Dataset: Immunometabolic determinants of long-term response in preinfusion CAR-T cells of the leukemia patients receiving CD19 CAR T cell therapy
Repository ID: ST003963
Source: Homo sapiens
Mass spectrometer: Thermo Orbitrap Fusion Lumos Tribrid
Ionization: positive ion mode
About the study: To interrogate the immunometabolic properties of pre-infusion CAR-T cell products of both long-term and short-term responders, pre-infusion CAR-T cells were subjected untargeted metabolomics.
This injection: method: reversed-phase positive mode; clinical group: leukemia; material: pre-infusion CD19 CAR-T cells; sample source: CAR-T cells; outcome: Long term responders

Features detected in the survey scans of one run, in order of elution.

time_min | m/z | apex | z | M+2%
10.19 | 903.8192 | 2.0e5 | 1 | -
10.19 | 605.5498 | 1.9e5 | - | -
10.19 | 672.5263 | 1.8e5 | - | -
10.19 | 872.7722 | 1.7e5 | - | -
10.19 | 822.7547 | 1.6e5 | - | -
10.20 | 584.4735 | 3.3e5 | 1 | -
10.21 | 256.2636 | 1.3e6 | 1 | -
10.23 | 373.0986 | 4.8e5 | 1 | -
10.23 | 691.5297 | 3.1e5 | - | -
10.23 | 383.2407 | 3.1e5 | - | -
10.24 | 457.3500 | 4.3e5 | - | -
10.24 | 501.3763 | 3.9e5 | - | -
10.24 | 385.2566 | 1.7e5 | - | -
10.25 | 331.2845 | 2.9e5 | - | -
10.25 | 519.1391 | 2.8e5 | 1 | -
10.26 | 313.2739 | 9.8e5 | 1 | -
10.26 | 452.3948 | 8.3e5 | - | -
10.26 | 886.7547 | 5.7e5 | - | -
10.26 | 223.0637 | 5.0e5 | - | -
10.26 | 540.4474 | 4.8e5 | 1 | -
10.26 | 282.2792 | 2.5e5 | - | -
10.27 | 975.8191 | 1.7e5 | - | -
10.28 | 219.1353 | 3.8e5 | - | -
10.28 | 325.1885 | 3.0e5 | - | -
10.28 | 235.1678 | 1.7e5 | - | -
10.29 | 137.0820 | 1.0e6 | - | -
10.30 | 136.0868 | 1.6e6 | - | -
10.30 | 915.7616 | 7.1e5 | - | -
10.30 | 496.4210 | 6.5e5 | - | -
10.30 | 178.2842 | 6.1e5 | - | -
10.30 | 408.3686 | 4.9e5 | 1 | -
10.30 | 895.7347 | 2.7e5 | - | -
10.30 | 364.3422 | 2.5e5 | - | -
10.30 | 453.3983 | 2.2e5 | - | -
10.30 | 636.4790 | 2.2e5 | 2 | -
10.30 | 290.1599 | 2.2e5 | - | -
10.30 | 167.1178 | 1.7e5 | - | -
10.30 | 921.8226 | 1.7e5 | - | -
10.30 | 1058.9162 | 1.6e5 | - | -
10.31 | 395.3632 | 9.8e5 | - | -
10.31 | 376.3187 | 8.3e5 | - | -
10.31 | 319.2997 | 5.5e5 | - | -
10.31 | 212.2009 | 3.8e5 | - | -
10.31 | 257.1509 | 2.4e5 | - | -
10.31 | 369.2981 | 1.9e5 | - | -
10.31 | 205.1447 | 1.8e5 | - | -
10.32 | 192.1244 | 1.4e6 | - | -
10.32 | 169.1083 | 7.4e5 | - | -
10.32 | 126.0661 | 4.8e5 | - | -
10.32 | 193.1084 | 4.4e5 | - | -
10.32 | 270.2612 | 4.0e5 | - | -
10.32 | 208.1193 | 3.7e5 | - | -
10.32 | 227.1041 | 2.6e5 | - | -
10.32 | 184.1081 | 2.5e5 | - | -
10.32 | 182.0925 | 2.3e5 | - | -
10.32 | 194.1037 | 2.3e5 | - | -
10.32 | 486.4524 | 2.2e5 | - | -
10.32 | 222.1351 | 2.2e5 | - | -
10.32 | 155.0927 | 2.0e5 | - | -
10.32 | 247.1668 | 1.7e5 | - | -
10.32 | 125.0708 | 9.3e5 | - | -
10.32 | 148.0870 | 9.0e5 | - | -
10.32 | 138.0661 | 8.8e5 | - | -
10.32 | 167.0927 | 8.0e5 | - | -
10.32 | 134.0712 | 7.9e5 | - | -
10.32 | 165.0770 | 7.6e5 | - | -
10.32 | 109.0759 | 7.2e5 | - | -
10.32 | 139.0740 | 6.7e5 | - | -
10.32 | 183.0878 | 6.6e5 | - | -
10.32 | 135.0790 | 6.6e5 | - | -
10.32 | 121.0634 | 6.4e5 | - | -
10.32 | 152.0819 | 5.9e5 | - | -
10.32 | 120.0556 | 5.8e5 | - | -
10.32 | 181.1085 | 5.8e5 | - | -
10.32 | 125.0840 | 4.5e5 | - | -
10.32 | 149.0949 | 4.3e5 | - | -
10.32 | 191.1292 | 4.0e5 | - | -
10.32 | 218.1400 | 3.8e5 | - | -
10.32 | 176.1057 | 3.7e5 | - | -
10.32 | 162.0899 | 3.3e5 | - | -
10.32 | 108.0556 | 3.3e5 | - | -
10.32 | 121.0760 | 2.9e5 | - | -
10.32 | 245.2296 | 2.9e5 | - | -
10.32 | 227.2189 | 2.8e5 | - | -
10.32 | 218.1035 | 2.7e5 | - | -
10.32 | 191.0928 | 2.7e5 | - | -
10.32 | 146.0713 | 2.5e5 | - | -
10.32 | 159.0664 | 2.5e5 | - | -
10.32 | 178.1339 | 2.3e5 | - | -
10.32 | 248.1141 | 2.1e5 | - | -
10.32 | 137.0708 | 2.0e5 | - | -
10.32 | 150.0662 | 1.9e5 | - | -
10.32 | 135.0916 | 1.7e5 | - | -
10.35 | 325.2923 | 7.7e5 | - | -
10.35 | 124.0523 | 4.4e5 | - | -
10.35 | 407.2794 | 2.4e5 | - | -
10.36 | 284.1618 | 2.0e5 | - | -
10.36 | 233.1149 | 1.8e5 | - | -
10.39 | 209.1536 | 1.2e6 | 1 | -
10.39 | 173.1324 | 6.6e5 | - | -
